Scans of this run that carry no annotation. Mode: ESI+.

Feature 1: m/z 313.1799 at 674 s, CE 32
91.054	422
149.024	233
159.083	143
171.080	215
185.114	242
229.119	140
237.127	211
281.051	283
295.168	360
299.062	999

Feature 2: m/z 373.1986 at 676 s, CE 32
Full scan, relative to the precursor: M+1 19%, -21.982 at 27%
355.188	49
373.199	999

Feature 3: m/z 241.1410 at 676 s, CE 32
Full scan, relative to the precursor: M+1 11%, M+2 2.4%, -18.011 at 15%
55.935	31
57.071	25
84.960	72
99.081	24
105.034	108
165.900	26
182.941	49
183.913	455
185.082	44
185.929	39
196.921	30
201.923	128
209.083	28
209.115	999
227.023	49
227.939	138
229.003	78
241.143	920

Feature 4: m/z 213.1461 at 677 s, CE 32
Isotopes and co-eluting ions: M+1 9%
84.959	7
88.076	13
106.980	7
134.975	9
146.967	7
159.013	5
168.975	12
183.913	19
198.988	24
201.922	8
213.146	999

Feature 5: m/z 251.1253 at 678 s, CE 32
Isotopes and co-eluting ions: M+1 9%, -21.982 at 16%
80.947	34
84.959	71
98.983	69
161.010	70
173.010	104
173.043	35
174.952	41
188.968	152
192.964	35
206.981	221
218.978	117
220.994	31
236.992	152
251.122	999

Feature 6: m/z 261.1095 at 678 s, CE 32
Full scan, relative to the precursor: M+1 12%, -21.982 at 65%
72.929	231
84.960	634
102.948	241
135.013	999
153.024	354
168.923	256
186.932	366
201.046	596
203.104	388
203.939	397
204.937	372
214.961	621
220.881	347
232.970	371
247.052	328
247.734	215

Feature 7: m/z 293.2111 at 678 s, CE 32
67.054	377
69.070	88
81.070	125
93.070	174
95.086	127
105.070	156
107.086	152
109.101	444
117.070	86
119.086	169
121.102	169
131.086	213
133.101	203
145.101	179
147.117	198
149.097	190
159.116	191
163.112	174
165.127	89
173.133	164
177.091	107
177.128	119
187.113	107
191.107	111
202.873	90
209.117	102
215.180	97
218.869	85
220.885	131
223.133	94
229.195	150
239.180	118
247.206	84
248.901	172
257.190	292
275.201	999

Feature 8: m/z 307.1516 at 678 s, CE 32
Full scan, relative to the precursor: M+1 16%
80.949	49
84.960	63
204.872	53
222.883	48
278.854	55
307.148	999

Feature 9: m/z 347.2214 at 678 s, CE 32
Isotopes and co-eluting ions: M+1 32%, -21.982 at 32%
105.931	306
188.921	480
206.929	460
212.784	304
297.183	637
315.194	999
315.848	336
327.111	451
329.200	610
333.854	575

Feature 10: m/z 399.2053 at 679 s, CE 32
287.133	214
305.143	914
323.156	464
331.156	301
349.167	305
367.178	836
381.204	999
385.192	645

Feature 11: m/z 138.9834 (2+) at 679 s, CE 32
74.598	836
80.863	804
129.962	985
132.813	999
152.192	980

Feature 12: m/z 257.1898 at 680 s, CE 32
80.948	105
84.960	323
129.071	174
131.085	73
143.087	157
145.103	69
157.104	63
159.080	80
196.923	98
198.906	96
199.103	65
200.922	139
210.954	115
214.934	69
216.913	153
224.920	255
239.184	87
242.929	999
243.091	210
243.939	97
257.186	584

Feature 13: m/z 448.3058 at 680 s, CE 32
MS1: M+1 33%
88.958	33
166.987	35
398.173	78
402.297	76
402.809	36
416.179	144
448.310	999

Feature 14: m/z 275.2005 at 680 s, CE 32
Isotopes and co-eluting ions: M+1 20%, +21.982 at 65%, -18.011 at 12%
67.054	311
84.960	999
105.070	478
107.086	357
119.086	539
131.085	568
133.103	348
145.102	602
147.118	459
159.117	468
169.102	274
173.131	595
187.111	461
190.895	364
203.877	300
205.125	347
206.893	344
215.181	463
220.882	394
222.883	343
229.075	617
239.181	488
257.190	681
260.899	637

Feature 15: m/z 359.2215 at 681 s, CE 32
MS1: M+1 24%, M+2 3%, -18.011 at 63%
67.054	201
79.054	280
81.070	404
85.065	198
91.054	378
93.070	495
95.085	235
99.080	209
105.070	347
107.050	284
107.085	366
117.070	399
119.086	236
129.070	268
131.086	367
133.065	327
133.101	223
135.081	667
143.086	253
145.066	214
145.101	320
147.082	231
149.096	255
155.086	203
159.080	221
169.100	231
173.096	209
183.117	221
201.127	202
211.111	196
213.127	369
231.140	221
305.191	335
323.200	858
341.211	999
359.219	771

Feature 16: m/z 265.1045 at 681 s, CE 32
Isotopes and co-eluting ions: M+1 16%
81.070	15
84.959	31
95.085	11
95.958	9
170.998	18
202.983	25
208.885	11
220.994	46
227.948	23
229.945	12
232.993	24
237.903	15
251.007	23
265.102	999

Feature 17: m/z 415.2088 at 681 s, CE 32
56.084	21
56.965	83
68.003	20
139.007	23
191.038	67
205.054	40
209.048	99
211.064	39
223.064	82
273.080	335
291.090	233
299.093	40
353.142	30
379.160	131
397.170	999

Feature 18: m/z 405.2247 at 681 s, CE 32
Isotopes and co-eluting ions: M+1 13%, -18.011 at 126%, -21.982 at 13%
80.948	23
182.809	25
186.867	24
216.154	27
302.786	37
373.196	189
387.129	100
405.229	999

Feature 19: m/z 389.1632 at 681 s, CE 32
50.906	69
55.975	99
85.030	87
91.954	87
132.011	164
267.090	98
301.109	159
319.120	445
357.201	999
371.154	631
371.208	307

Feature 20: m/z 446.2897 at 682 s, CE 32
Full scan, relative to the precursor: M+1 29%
99.081	59
158.818	60
310.252	63
315.687	60
400.285	61
446.296	999

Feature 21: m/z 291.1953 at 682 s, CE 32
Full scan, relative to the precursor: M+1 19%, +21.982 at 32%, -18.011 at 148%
81.070	60
91.054	62
93.070	57
105.070	152
117.070	96
119.086	125
129.070	127
131.086	162
133.065	115
133.101	129
135.117	59
143.085	147
145.101	105
147.080	248
147.118	54
157.101	128
161.096	141
171.118	93
175.076	80
175.113	82
187.149	94
189.092	116
189.165	55
193.087	75
201.164	68
203.107	110
203.181	54
213.164	246
218.868	98
227.180	119
231.175	322
245.191	154
247.170	161
255.174	157
273.185	575
291.198	999

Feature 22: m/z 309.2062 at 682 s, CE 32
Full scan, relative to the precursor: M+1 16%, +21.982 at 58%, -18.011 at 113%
72.937	111
81.070	128
93.070	110
105.070	200
117.070	263
119.086	300
129.070	439
131.086	426
133.102	252
143.086	310
145.101	119
147.081	203
147.118	105
157.102	281
161.095	209
171.118	195
175.076	118
175.113	108
187.149	184
189.092	189
190.873	163
201.165	177
203.108	145
206.869	123
208.883	330
211.148	102
213.164	443
218.869	133
227.180	217
231.174	267
245.191	174
247.169	213
255.174	213
262.890	216
273.185	999
291.197	668

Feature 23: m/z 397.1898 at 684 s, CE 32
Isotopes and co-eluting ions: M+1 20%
56.965	118
205.093	37
218.239	28
223.100	75
249.117	50
259.134	69
267.141	45
273.114	42
275.135	39
277.146	132
285.156	75
303.122	566
311.133	73
321.136	422
329.144	224
347.154	211
365.163	538
379.178	34
383.174	999
397.193	628

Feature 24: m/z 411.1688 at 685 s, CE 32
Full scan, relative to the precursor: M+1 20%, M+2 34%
303.129	360
383.173	999
393.215	425

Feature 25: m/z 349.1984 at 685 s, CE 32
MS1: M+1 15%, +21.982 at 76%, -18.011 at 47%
185.094	16
295.173	27
313.181	40
331.187	177
349.196	999

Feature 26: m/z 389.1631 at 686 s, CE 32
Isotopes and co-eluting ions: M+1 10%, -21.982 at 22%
96.992	40
122.027	67
319.120	243
357.204	511
371.146	406
389.163	999

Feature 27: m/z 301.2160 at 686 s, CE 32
81.070	72
84.960	97
105.070	60
117.070	70
129.069	74
131.085	81
145.102	133
155.039	64
157.101	57
159.118	115
161.099	87
173.049	83
173.131	44
175.045	149
175.112	119
185.131	62
193.053	95
199.067	80
218.801	43
218.867	56
253.865	66
265.197	63
269.030	42
272.852	59
283.203	94
286.931	62
287.863	109
301.213	999

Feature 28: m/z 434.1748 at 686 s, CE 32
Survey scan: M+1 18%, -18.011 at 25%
55.935	347
128.017	312
162.128	738
207.128	391
208.132	722
216.748	368
236.189	300
288.201	470
296.077	496
334.203	999
370.279	334
388.285	997
416.169	741
434.181	776

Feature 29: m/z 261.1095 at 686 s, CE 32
84.960	703
115.006	271
119.085	285
135.014	999
136.078	242
153.025	504
161.101	240
169.927	299
186.930	295
201.047	568
203.107	349
204.942	354
214.961	765
218.870	436
232.975	450

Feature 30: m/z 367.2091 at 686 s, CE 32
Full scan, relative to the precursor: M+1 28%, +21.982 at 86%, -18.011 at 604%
59.049	45
195.116	23
256.890	24
265.129	25
283.134	31
321.188	42
323.156	29
339.195	26
349.187	125
367.206	999

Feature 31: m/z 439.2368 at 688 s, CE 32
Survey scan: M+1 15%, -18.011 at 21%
66.987	64
297.818	90
377.201	213
403.221	66
421.224	310
439.232	999

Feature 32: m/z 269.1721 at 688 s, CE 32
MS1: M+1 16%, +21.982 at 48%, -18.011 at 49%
66.063	272
81.070	387
84.959	999
90.024	342
95.084	325
131.083	355
139.073	529
173.050	643
175.045	438
193.056	407
204.888	333
210.939	428
222.900	682
237.079	395
240.910	423
241.955	410
251.181	414

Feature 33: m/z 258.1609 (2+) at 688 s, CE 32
55.055	142
60.081	212
67.055	150
69.070	246
81.070	308
83.086	105
85.028	999
88.039	537
93.070	99
95.085	214
107.085	105
109.101	163
123.117	106
130.086	84
144.103	216
148.597	650
149.098	120
155.604	447
158.583	204
162.113	188
162.612	352
169.620	490
171.591	108
176.628	139
197.652	87
212.947	107
227.453	81
243.938	90
249.649	86
272.185	176
284.188	107
286.200	99
298.202	122
312.216	136
326.233	109
428.286	241

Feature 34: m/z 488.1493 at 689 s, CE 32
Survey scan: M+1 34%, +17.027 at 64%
152.056	987
456.137	999

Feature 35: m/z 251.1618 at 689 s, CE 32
80.949	280
84.960	203
98.985	390
99.080	154
131.001	129
161.012	396
173.011	488
173.046	120
188.972	550
206.981	999
218.981	479
219.056	217
236.993	505

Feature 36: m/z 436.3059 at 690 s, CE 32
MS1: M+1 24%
209.135	25
210.138	17
276.189	17
290.212	65
336.218	63
390.299	126
418.294	25
436.303	999

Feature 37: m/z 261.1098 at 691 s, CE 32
58.990	295
65.898	297
80.947	410
84.960	753
100.993	296
107.109	307
112.078	328
135.014	999
153.024	614
173.053	342
177.086	300
186.929	397
201.044	834
202.893	314
204.944	464
214.962	904
220.881	343
247.051	678

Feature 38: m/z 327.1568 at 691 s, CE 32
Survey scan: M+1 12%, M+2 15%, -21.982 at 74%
64.911	63
69.049	57
80.948	78
98.984	278
107.971	67
174.994	106
258.088	282
285.050	78
291.197	90
313.207	124
327.153	999

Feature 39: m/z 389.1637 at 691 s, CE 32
133.962	77
301.107	99
319.126	375
357.204	999
371.152	489

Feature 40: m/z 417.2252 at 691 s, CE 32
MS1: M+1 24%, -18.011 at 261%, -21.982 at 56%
354.239	36
385.202	41
387.116	39
399.198	95
400.207	31
409.484	32
417.224	999

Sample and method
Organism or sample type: Homo sapiens
Mass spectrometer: Thermo Q Exactive HF-X Orbitrap
This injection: material: seminal plasma; birth outcome: Not-live birth; clinical group: normal semen quality; seminal quality: NSQ; chromatography: Reversed phase; Acquity UPLC HSS T3 C18 (100 x 2.1mm, 1.8um)
Dataset: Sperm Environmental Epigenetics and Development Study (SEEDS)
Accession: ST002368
